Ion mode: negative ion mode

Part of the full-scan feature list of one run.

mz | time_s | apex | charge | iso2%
679.608 | 1107 | 8.1e0 | - | -
686.617 | 1108 | 1.2e1 | - | -
364.723 | 1109 | 1.4e1 | - | -
190.925 | 1109 | 1.2e1 | - | -
463.700 | 1109 | 5.1e0 | - | -
564.640 | 1111 | 1.3e1 | - | -
296.793 | 1111 | 1.3e1 | - | -
448.679 | 1111 | 1.3e1 | - | -
585.597 | 1111 | 1.0e1 | - | -
245.824 | 1111 | 7.2e0 | - | -
394.839 | 1112 | 1.7e1 | - | -
406.722 | 1112 | 1.3e1 | - | -
392.838 | 1113 | 2.0e1 | - | -
140.902 | 1113 | 1.7e1 | - | -
216.832 | 1113 | 1.3e1 | - | -
148.902 | 1113 | 1.0e1 | - | -
378.732 | 1113 | 9.1e0 | - | -
362.718 | 1114 | 1.8e1 | - | -
391.827 | 1114 | 1.7e1 | - | -
218.832 | 1114 | 1.5e1 | - | -
481.710 | 1114 | 8.1e0 | - | -
190.889 | 1115 | 1.8e1 | - | -
421.756 | 1115 | 1.2e1 | - | -
357.720 | 1116 | 1.3e1 | - | -
423.762 | 1116 | 1.0e1 | - | -
188.890 | 1117 | 1.6e1 | - | -
220.839 | 1117 | 1.4e1 | - | -
519.622 | 1117 | 1.2e1 | - | -
222.833 | 1117 | 1.0e1 | - | -
440.698 | 1117 | 9.1e0 | - | -
247.937 | 1118 | 1.6e1 | - | -
309.799 | 1118 | 1.3e1 | - | -
404.717 | 1118 | 1.1e1 | - | -
214.830 | 1118 | 1.1e1 | - | -
190.885 | 1119 | 1.0e1 | - | -
367.731 | 1119 | 9.1e0 | - | -
366.737 | 1119 | 9.1e0 | - | -
782.523 | 1119 | 4.1e0 | - | -
143.900 | 1121 | 1.1e1 | - | -
222.830 | 1121 | 8.9e0 | - | -
309.856 | 1121 | 6.1e0 | - | -
344.861 | 1122 | 1.2e1 | - | -
451.687 | 1122 | 1.1e1 | - | -
192.894 | 1122 | 8.1e0 | - | -
261.829 | 1123 | 1.3e1 | - | -
394.833 | 1124 | 1.8e1 | - | -
449.698 | 1124 | 1.7e1 | - | -
680.623 | 1124 | 4.7e0 | - | -
247.940 | 1125 | 2.0e1 | - | -
359.722 | 1125 | 1.3e1 | - | -
443.700 | 1125 | 1.0e1 | - | -
263.833 | 1125 | 7.1e0 | - | -
396.836 | 1126 | 9.1e0 | - | -
362.726 | 1128 | 1.9e1 | - | -
330.778 | 1128 | 4.1e0 | - | -
220.828 | 1129 | 1.3e1 | - | -
116.929 | 1129 | 5.1e0 | - | -
217.832 | 1130 | 1.3e1 | - | -
436.694 | 1130 | 1.1e1 | - | -
102.953 | 1130 | 1.1e1 | - | -
770.532 | 1130 | 4.1e0 | - | -
143.899 | 1131 | 1.7e1 | - | -
259.822 | 1131 | 8.1e0 | - | -
357.713 | 1131 | 8.1e0 | - | -
310.787 | 1132 | 2.3e1 | - | -
673.575 | 1132 | 8.1e0 | - | -
300.795 | 1133 | 2.3e1 | - | -
448.680 | 1133 | 1.1e1 | - | -
303.790 | 1135 | 2.3e1 | - | -
137.010 | 1135 | 2.3e1 | - | -
753.557 | 1135 | 8.1e0 | - | -
422.793 | 1135 | 6.1e0 | - | -
644.584 | 1135 | 5.1e0 | - | -
326.925 | 1135 | 5.0e0 | - | -
642.655 | 1136 | 6.1e0 | - | -
187.939 | 1137 | 6.1e0 | - | -
660.665 | 1137 | 3.0e0 | - | -
148.900 | 1138 | 9.1e0 | - | -
567.693 | 1138 | 8.3e0 | - | -
103.922 | 1138 | 8.1e0 | - | -
184.890 | 1138 | 8.1e0 | - | -
318.765 | 1138 | 7.1e0 | - | -
380.748 | 1139 | 8.1e0 | - | -
613.641 | 1139 | 8.1e0 | - | -
759.529 | 1139 | 6.1e0 | - | -
186.886 | 1140 | 5.1e0 | - | -
643.588 | 1140 | 5.1e0 | - | -
144.899 | 1141 | 1.9e1 | - | -
452.718 | 1142 | 7.1e0 | - | -
214.836 | 1142 | 7.1e0 | - | -
257.825 | 1144 | 7.1e0 | - | -
542.710 | 1145 | 7.1e0 | - | -
342.835 | 1145 | 4.1e0 | - | -
396.826 | 1146 | 1.1e1 | - | -
259.830 | 1146 | 1.0e1 | - | -
116.932 | 1146 | 7.1e0 | - | -
190.931 | 1147 | 8.7e0 | - | -
103.925 | 1148 | 9.1e0 | - | -
146.901 | 1149 | 2.0e1 | - | -
305.795 | 1150 | 2.3e1 | - | -
390.827 | 1150 | 1.5e1 | - | -
190.894 | 1150 | 1.5e1 | - | -
222.830 | 1150 | 1.0e1 | - | -
525.661 | 1151 | 1.1e1 | - | -
237.875 | 1152 | 6.1e0 | - | -
614.647 | 1153 | 9.1e0 | - | -
452.664 | 1154 | 3.0e0 | - | -
146.943 | 1155 | 1.3e1 | - | -
216.831 | 1155 | 1.1e1 | - | -
503.734 | 1155 | 6.1e0 | - | -
299.789 | 1156 | 1.4e1 | - | -
145.899 | 1156 | 9.7e0 | - | -
188.892 | 1156 | 9.1e0 | - | -
234.868 | 1156 | 4.1e0 | - | -
404.719 | 1157 | 5.1e0 | - | -
554.657 | 1157 | 5.1e0 | - | -
190.890 | 1158 | 1.5e1 | - | -
532.729 | 1158 | 9.1e0 | - | -
144.898 | 1159 | 1.5e1 | - | -
308.792 | 1160 | 2.3e1 | - | -
572.704 | 1160 | 6.2e0 | - | -
497.731 | 1160 | 6.1e0 | - | -
214.834 | 1161 | 8.1e0 | - | -
578.671 | 1161 | 6.9e0 | - | -
356.733 | 1161 | 6.3e0 | - | -
448.765 | 1161 | 5.8e0 | - | -
257.836 | 1162 | 8.1e0 | - | -
245.819 | 1162 | 7.1e0 | - | -
441.703 | 1163 | 4.1e0 | - | -
394.841 | 1164 | 1.5e1 | - | -
570.674 | 1164 | 6.1e0 | - | -
317.773 | 1164 | 4.6e0 | - | -
564.733 | 1164 | 4.1e0 | - | -
708.576 | 1165 | 7.1e0 | - | -
